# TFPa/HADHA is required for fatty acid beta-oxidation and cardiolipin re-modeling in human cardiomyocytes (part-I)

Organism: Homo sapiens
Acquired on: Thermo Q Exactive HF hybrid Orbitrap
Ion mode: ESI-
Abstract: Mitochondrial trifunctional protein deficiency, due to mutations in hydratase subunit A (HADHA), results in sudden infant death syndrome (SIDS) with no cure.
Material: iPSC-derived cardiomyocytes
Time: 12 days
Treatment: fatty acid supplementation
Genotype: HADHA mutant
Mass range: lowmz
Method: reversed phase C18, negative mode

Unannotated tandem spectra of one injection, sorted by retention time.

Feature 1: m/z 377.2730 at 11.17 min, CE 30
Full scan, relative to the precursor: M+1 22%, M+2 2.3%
76.9243;422 78.5793;406 116.5676;434 120.2952;411 151.7440;402 217.6367;999 331.2609;447

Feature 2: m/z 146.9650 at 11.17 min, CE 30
72.6435;999

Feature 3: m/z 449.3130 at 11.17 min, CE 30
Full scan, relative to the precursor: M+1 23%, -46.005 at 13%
74.2164;401 89.5334;532 103.6471;419 127.2306;488 168.5636;465 218.6873;479 218.7090;999

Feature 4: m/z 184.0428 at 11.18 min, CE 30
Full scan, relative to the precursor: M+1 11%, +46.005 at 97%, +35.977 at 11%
76.9687;59 94.9795;31 148.0214;6 164.0170;8 166.0322;131 182.0269;15 184.0429;999

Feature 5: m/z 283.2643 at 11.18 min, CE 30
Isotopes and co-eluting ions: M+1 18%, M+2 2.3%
70.8142;12 213.0746;13 283.2643;999

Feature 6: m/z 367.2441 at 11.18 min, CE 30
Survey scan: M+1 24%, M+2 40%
202.9867;999 304.2430;480 324.3927;492

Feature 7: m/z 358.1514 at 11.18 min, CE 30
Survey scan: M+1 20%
166.0319;200 184.0430;999 298.1302;649

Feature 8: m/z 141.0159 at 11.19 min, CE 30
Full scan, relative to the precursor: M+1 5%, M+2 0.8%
120.3484;679 141.0199;999

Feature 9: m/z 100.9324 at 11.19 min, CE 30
99.9246;649 100.9324;999

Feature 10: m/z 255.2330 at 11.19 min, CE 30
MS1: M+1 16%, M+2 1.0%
255.1518;7 255.2330;999 255.2838;7 255.2965;11

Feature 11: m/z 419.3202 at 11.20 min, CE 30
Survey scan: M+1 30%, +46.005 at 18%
89.6254;664 90.7045;674 220.6572;999 359.2955;875

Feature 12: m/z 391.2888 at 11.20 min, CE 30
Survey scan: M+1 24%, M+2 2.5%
111.0765;115 304.2570;140 331.2685;999 373.2199;111

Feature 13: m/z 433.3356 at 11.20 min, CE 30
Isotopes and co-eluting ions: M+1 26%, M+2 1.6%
256.9912;246 282.8373;254 283.2645;323 318.6532;248 331.2679;999

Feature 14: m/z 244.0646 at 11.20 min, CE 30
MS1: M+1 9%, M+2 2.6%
100.9324;315 115.9196;946 158.9747;475 166.0322;103 184.0430;999 217.9009;183

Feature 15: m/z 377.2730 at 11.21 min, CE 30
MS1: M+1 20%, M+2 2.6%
74.4174;224 118.0875;285 118.6028;275 218.6781;999 230.5850;279

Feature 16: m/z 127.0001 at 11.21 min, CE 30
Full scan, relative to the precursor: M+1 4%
72.0326;751 79.6493;999 121.1069;905

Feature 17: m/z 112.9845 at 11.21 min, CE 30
71.9873;615 81.9863;719 84.9897;999 86.0546;793 101.9607;700 110.8480;732 111.1334;652

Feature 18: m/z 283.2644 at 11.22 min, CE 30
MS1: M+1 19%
70.8142;12 283.2643;999

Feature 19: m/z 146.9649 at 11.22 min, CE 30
119.7945;973 126.8971;999

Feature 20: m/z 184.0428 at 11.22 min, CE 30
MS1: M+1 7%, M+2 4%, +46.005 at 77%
76.9687;63 94.9794;24 164.0164;7 166.0323;142 182.0280;27 184.0429;999

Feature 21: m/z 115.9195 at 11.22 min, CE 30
89.0135;108 99.9245;257 115.9197;999

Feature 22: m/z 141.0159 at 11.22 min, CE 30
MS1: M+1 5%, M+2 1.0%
72.3626;916 73.4840;896 80.1069;832 128.0225;999

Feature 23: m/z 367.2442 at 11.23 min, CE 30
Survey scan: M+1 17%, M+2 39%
202.9868;999 217.0036;678 283.2646;699 299.8053;417

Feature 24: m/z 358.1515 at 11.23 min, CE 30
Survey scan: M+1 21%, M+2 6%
166.0317;173 184.0428;999 220.6509;44 298.1297;624

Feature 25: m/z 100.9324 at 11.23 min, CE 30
99.9246;619 100.9324;999

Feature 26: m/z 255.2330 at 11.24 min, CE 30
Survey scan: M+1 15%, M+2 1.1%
255.1677;10 255.2329;999

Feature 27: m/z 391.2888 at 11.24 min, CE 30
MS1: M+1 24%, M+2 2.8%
211.4116;90 213.2985;101 213.3385;572 213.3630;296 331.2672;999

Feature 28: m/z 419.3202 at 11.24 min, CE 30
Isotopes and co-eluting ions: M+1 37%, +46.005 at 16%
82.0547;802 94.1127;794 247.9097;854 283.2616;787 337.2353;999

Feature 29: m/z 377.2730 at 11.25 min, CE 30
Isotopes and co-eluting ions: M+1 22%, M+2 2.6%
79.6157;186 213.5752;999 213.6003;992 234.6828;187

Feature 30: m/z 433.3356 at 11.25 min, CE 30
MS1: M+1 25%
141.0557;225 283.2606;342 331.2682;999 343.2234;238 345.1866;261 389.9090;226

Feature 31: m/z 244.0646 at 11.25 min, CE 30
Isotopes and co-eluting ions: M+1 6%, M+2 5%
100.9325;384 115.9196;999 158.9745;387 166.0320;122 184.0429;909 217.9013;100

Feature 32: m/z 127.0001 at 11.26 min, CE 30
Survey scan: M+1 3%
83.3883;950 88.8508;999

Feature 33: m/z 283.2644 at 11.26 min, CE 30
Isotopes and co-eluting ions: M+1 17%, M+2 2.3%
283.2051;5 283.2643;999 283.3237;6 283.3394;11

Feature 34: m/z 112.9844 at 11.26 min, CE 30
70.9518;656 72.0130;785 75.8890;999 83.9169;699 84.9896;885 86.0361;603 88.9707;830 89.1112;753 94.1287;714 97.9994;661 99.1051;724 107.9338;698

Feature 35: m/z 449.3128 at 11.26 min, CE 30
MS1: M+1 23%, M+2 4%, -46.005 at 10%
97.8758;554 119.2016;645 220.6520;999 229.5047;581 271.2884;604

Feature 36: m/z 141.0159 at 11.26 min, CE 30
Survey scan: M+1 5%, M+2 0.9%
96.6693;988 122.3756;999

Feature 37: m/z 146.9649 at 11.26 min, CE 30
72.7476;910 73.5418;999 77.2473;899 79.2174;931 86.6685;989 139.3396;873

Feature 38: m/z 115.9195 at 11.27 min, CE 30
89.0135;109 99.9247;113 115.9195;999

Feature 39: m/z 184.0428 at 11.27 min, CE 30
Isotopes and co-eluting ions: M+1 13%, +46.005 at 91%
76.9687;55 78.9847;5 94.9793;26 148.0213;7 157.0513;6 166.0320;132 182.0275;18 184.0428;999

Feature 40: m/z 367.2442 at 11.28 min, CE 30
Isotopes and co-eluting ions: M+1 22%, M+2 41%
162.8793;439 202.9866;949 217.0030;999 283.2651;555

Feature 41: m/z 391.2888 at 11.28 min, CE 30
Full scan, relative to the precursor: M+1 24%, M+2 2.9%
93.7669;70 97.3714;69 142.7187;81 170.5071;72 220.5940;104 289.5595;88 331.2672;999

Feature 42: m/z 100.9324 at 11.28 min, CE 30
99.9246;578 100.9324;999

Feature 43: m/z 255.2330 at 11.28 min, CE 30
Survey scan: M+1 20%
255.1520;6 255.2329;999 255.2840;7 255.2965;11

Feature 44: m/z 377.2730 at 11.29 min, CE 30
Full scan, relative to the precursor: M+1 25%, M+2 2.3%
70.0931;178 76.9166;175 92.1194;189 173.0837;187 213.1441;754 213.1700;999 296.7151;201 304.2334;235 315.7851;211

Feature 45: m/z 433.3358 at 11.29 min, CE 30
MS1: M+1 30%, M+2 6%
74.0456;444 104.9526;478 127.0004;516 194.0652;417 283.2657;999 331.2664;913 365.2681;616 373.3167;605 426.2794;456 429.2343;452

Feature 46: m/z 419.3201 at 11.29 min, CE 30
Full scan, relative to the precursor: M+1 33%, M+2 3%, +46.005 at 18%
82.6454;496 120.0150;500 161.7075;496 193.5462;417 220.6444;999 230.2800;589 255.2327;662

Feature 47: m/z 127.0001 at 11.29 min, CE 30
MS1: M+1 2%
83.3205;926 88.4364;681 99.4236;933 116.0032;999

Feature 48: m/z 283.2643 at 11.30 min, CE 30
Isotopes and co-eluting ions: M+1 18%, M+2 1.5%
70.8141;12 283.2643;999

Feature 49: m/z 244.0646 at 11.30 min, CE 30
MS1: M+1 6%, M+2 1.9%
100.9325;373 115.9196;999 158.9745;394 166.0329;111 184.0429;869 217.9004;120

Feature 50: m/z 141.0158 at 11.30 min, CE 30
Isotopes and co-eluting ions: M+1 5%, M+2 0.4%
116.1507;999 126.5851;928

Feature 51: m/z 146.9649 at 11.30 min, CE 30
73.5521;941 131.7216;999

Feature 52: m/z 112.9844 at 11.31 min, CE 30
84.9895;999 104.1096;969

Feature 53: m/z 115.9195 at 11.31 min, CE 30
89.0134;173 99.9246;298 115.9195;999

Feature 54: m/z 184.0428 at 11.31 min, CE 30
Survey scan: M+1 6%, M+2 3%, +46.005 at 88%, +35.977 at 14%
76.9687;58 78.9842;7 94.9797;30 164.0155;8 166.0321;130 182.0270;20 184.0428;999

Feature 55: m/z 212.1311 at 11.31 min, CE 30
92.0494;267 134.0271;50 136.0426;193 141.0004;265 146.0966;418 148.1122;999 156.0116;179

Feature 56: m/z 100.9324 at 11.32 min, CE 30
99.9246;587 100.9324;999

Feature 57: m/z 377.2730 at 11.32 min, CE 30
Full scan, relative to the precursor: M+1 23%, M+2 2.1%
88.5581;171 153.6670;186 216.2243;999

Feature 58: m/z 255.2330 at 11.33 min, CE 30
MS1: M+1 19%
213.3389;11 255.2329;999

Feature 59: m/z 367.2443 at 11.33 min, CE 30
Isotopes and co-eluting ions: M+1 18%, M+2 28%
177.9296;435 202.9875;830 217.0028;999

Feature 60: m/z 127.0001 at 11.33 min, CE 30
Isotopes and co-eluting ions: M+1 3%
123.0541;999

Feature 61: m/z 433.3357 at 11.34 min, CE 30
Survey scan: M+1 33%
113.0605;275 128.9370;241 263.8178;271 304.2235;271 331.2689;999 373.3183;350

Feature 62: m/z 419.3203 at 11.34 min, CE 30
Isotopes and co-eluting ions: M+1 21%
77.3731;578 156.4597;528 220.6428;999 247.6457;543

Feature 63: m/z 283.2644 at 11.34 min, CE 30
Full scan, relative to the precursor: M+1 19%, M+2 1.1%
283.1682;6 283.2643;999 283.3235;7 283.3387;11

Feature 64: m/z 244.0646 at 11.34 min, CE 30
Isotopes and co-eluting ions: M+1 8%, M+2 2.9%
100.9324;379 115.9196;999 158.9746;340 166.0327;90 184.0430;920 217.9009;103

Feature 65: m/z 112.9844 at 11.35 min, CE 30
74.0616;999

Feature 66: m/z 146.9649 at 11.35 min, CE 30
76.7259;999 88.2509;839 89.7193;821 102.5591;816

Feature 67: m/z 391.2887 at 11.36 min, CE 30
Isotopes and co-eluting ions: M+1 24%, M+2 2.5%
84.2645;92 115.4311;94 160.5871;105 217.4092;104 219.3794;152 219.3993;153 331.2672;999

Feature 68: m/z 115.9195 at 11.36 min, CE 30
89.0133;141 99.9245;294 115.9196;999

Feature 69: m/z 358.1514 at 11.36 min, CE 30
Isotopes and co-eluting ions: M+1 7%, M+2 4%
166.0330;157 184.0428;999 298.1295;716

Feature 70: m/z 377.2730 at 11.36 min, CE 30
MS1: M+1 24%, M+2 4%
85.2918;630 158.9742;723 220.5881;999 240.4337;702 273.5808;614 305.4272;729 307.9156;743

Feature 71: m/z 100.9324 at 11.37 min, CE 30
99.9246;529 100.9324;999

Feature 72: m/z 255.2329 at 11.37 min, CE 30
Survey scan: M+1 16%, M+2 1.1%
255.1524;6 255.2330;999 255.2837;7 255.2967;11

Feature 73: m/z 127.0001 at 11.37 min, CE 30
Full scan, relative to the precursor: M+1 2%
126.9039;999

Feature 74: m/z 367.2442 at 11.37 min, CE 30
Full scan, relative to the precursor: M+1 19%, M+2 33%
202.9863;733 213.1452;999 213.1715;665 217.0030;572 228.8891;150 308.8568;166
